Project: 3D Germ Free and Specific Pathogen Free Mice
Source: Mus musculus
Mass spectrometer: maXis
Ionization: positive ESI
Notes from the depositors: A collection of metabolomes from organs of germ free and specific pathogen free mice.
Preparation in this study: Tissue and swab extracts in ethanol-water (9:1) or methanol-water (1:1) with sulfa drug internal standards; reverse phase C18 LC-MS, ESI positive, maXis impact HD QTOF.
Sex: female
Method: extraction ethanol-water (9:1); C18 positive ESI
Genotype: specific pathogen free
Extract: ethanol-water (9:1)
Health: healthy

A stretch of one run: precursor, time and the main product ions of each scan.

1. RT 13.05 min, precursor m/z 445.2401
445.2402(100) / 399.2379(24) / 443.3340(12) / 199.0732(11) / 341.2305(11) / 341.1906(10) / 399.2797(10) / 400.2495(9) / 98.9801(9) / 168.0817(9) / 443.2969(8) / 184.9937(8) / 307.1787(7) / 388.8387(7)

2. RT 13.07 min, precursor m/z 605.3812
537.3951(100) / 603.4076(52) / 538.3967(42) / 603.5244(14) / 143.0182(13) / 162.9921(12) / 314.1999(11) / 585.5700(11) / 539.3891(11) / 602.4319(11) / 369.2149(10) / 203.1293(9) / 355.4275(9) / 535.2681(9)

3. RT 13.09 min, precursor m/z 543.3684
540.3932(100) / 541.4029(50) / 284.3024(16) / 256.2686(16) / 126.1337(15) / 234.9523(14) / 360.2214(13) / 540.3431(13) / 225.0794(13) / 150.8230(13) / 482.9425(12) / 543.3737(12) / 332.1042(12) / 541.5237(12)

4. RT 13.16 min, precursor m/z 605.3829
537.3917(100) / 538.4025(28) / 603.4084(24) / 200.9485(16) / 216.9211(16) / 605.3801(16) / 535.8076(13) / 273.0446(12) / 539.4179(11) / 592.4026(11) / 124.0885(10) / 393.1314(9) / 362.9177(9) / 369.8922(9)

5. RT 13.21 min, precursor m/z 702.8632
226.9518(100) / 362.9266(19) / 430.9119(14) / 158.9637(12) / 294.9423(8) / 498.8961(6) / 592.8190(6) / 362.8572(5) / 363.1261(5) / 179.1841(5) / 363.9238(5) / 366.9810(5) / 158.9973(5) / 199.0762(5)

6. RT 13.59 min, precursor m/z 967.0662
922.0074(100) / 923.0034(23) / 923.0153(21) / 248.8988(19) / 244.9256(16) / 157.9661(16) / 266.9109(15) / 509.6939(15) / 260.1116(15) / 209.9774(14) / 214.9115(14) / 637.7599(14) / 661.7974(14) / 286.9166(14)

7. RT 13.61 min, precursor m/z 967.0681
922.0093(100) / 248.8925(23) / 282.8836(20) / 922.2033(18) / 246.1497(18) / 367.0186(16) / 292.8733(16) / 598.7715(14) / 307.9421(14) / 410.4145(14) / 655.7564(14) / 259.8840(13) / 220.7852(13) / 232.9218(12)

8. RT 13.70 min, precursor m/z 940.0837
913.4943(100) / 518.4957(92) / 797.3525(88) / 821.5120(87) / 314.8663(79) / 822.8458(78) / 248.9048(70) / 294.9451(69) / 640.7850(69) / 805.9468(69) / 690.3257(68) / 748.9777(68) / 870.7134(68) / 264.8810(65)
